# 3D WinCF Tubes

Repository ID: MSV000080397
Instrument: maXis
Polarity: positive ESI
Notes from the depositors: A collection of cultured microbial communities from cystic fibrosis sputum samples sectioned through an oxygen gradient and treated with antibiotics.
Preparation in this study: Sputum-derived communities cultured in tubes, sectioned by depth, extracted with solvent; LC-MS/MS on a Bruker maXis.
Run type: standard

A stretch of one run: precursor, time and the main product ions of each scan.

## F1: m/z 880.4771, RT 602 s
880.4767 (25.6) 878.7308 (10.7) 782.5656 (10.2) 780.5502 (14.1) 606.5453 (16.3) 603.5350 (14.9) 589.4849 (10.9) 577.5217 (15.6) 575.4860 (16.1) 306.9820 (15.8) 305.9807 (100.0) 283.9974 (53.2) 278.1755 (10.9) 269.0047 (13.9) 267.9998 (12.9) 263.1488 (10.1) 184.1159 (10.2) 83.0842 (17.7)

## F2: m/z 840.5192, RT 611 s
838.6219 (21.4) 837.6664 (9.8) 836.6134 (10.7) 783.5633 (13.3) 782.5686 (21.4) 781.5630 (12.1) 780.5552 (29.6) 723.4860 (14.1) 721.4793 (11.9) 598.4846 (10.6) 597.4934 (14.9) 577.5148 (9.8) 568.2034 (10.3) 540.1732 (9.8) 524.3417 (9.8) 184.0721 (100.0) 146.9815 (13.6) 137.1356 (9.6)

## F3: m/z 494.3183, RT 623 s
421.2356 (12.5) 412.2614 (13.5) 407.1873 (11.5) 366.1730 (14.5) 365.1649 (17.5) 362.1843 (9.9) 310.1023 (11.5) 309.1036 (100.0) 266.8057 (13.3) 254.0369 (18.5) 253.0399 (85.3) 244.8426 (13.5) 184.8856 (10.7) 161.1359 (13.5) 147.1153 (16.3) 133.0893 (9.7) 97.0993 (10.7) 91.0470 (14.1)

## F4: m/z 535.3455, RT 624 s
535.3412 (11.9) 395.1786 (6.8) 351.1245 (6.9) 327.1891 (7.1) 310.3136 (7.5) 299.3052 (15.9) 283.2784 (14.0) 282.2758 (100.0) 282.2370 (6.4) 281.2922 (18.1) 280.2651 (6.4) 243.1534 (6.8) 198.8666 (9.0) 187.1305 (6.4) 161.0552 (7.9) 145.0882 (9.2) 140.9586 (8.3) 116.0650 (6.4)

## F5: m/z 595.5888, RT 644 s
593.3812 (11.7) 593.1893 (13.5) 592.5427 (14.9) 537.5369 (12.5) 516.4044 (11.7) 412.2327 (13.5) 395.3758 (13.9) 328.3427 (21.3) 327.3355 (18.1) 311.3113 (47.1) 310.3693 (13.1) 310.3092 (100.0) 310.2642 (12.3) 309.3215 (33.4) 282.2837 (17.1) 268.3141 (11.7) 254.2863 (20.9) 121.1021 (11.9)

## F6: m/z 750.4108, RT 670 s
713.3903 (19.2) 712.3832 (65.4) 711.3837 (39.4) 710.3983 (19.8) 709.5198 (11.2) 709.3804 (100.0) 650.5051 (13.0) 633.5706 (17.6) 606.5663 (22.8) 605.5497 (17.6) 407.3001 (13.4) 363.3017 (14.8) 221.1898 (11.0) 220.0972 (11.2) 185.0697 (12.0) 184.0724 (30.8) 124.9323 (14.8) 118.9571 (12.6)

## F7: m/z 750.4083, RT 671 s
748.6001 (9.8) 747.6075 (16.7) 747.4847 (11.2) 712.4741 (9.0) 712.3960 (9.1) 711.3783 (45.7) 710.3815 (46.1) 709.3809 (100.0) 649.5323 (11.7) 607.5448 (17.6) 605.5438 (37.2) 565.5530 (10.4) 520.9651 (9.3) 279.1884 (9.4) 213.1166 (8.8) 185.8956 (9.9) 135.1108 (10.2) 95.0845 (11.0)

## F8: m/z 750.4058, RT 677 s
750.3984 (7.9) 747.4826 (5.4) 712.3831 (17.9) 711.5249 (4.4) 711.3790 (58.3) 710.3815 (32.4) 709.3807 (100.0) 184.0704 (11.5)

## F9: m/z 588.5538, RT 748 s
588.5537 (100.0) 586.5275 (33.0) 585.6142 (22.3) 572.5264 (27.4) 543.3917 (20.9) 522.8704 (21.9) 417.2442 (20.9) 392.9008 (20.0) 352.8953 (22.8) 321.1711 (22.8) 313.1841 (20.5) 309.3296 (24.7) 226.9535 (25.6) 216.9462 (25.1) 216.9211 (29.3) 178.1070 (19.1) 158.9601 (19.1) 152.0661 (26.0)

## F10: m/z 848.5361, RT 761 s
783.5677 (15.4) 782.5658 (55.1) 781.5591 (17.3) 780.5515 (100.0) 723.4909 (37.8) 722.4753 (14.0) 721.4749 (25.4) 600.5286 (15.0) 599.4933 (15.6) 598.4977 (16.3) 575.0126 (14.2) 503.3376 (15.4) 226.9472 (23.2) 206.1393 (13.6) 184.0645 (21.3) 146.9803 (28.2) 106.9620 (13.2) 87.0425 (23.4)

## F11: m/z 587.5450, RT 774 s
587.5517 (100.0) 585.4310 (9.6) 585.3636 (10.5) 584.6183 (16.8) 532.2666 (10.7) 395.3036 (12.3) 355.1053 (10.3) 319.1645 (10.9) 302.1410 (8.1) 285.2415 (10.5) 257.1904 (10.3) 229.9453 (8.3) 226.9527 (8.7) 200.9571 (11.2) 195.9694 (7.9) 190.0126 (10.5) 141.0880 (10.3) 96.9188 (7.7)
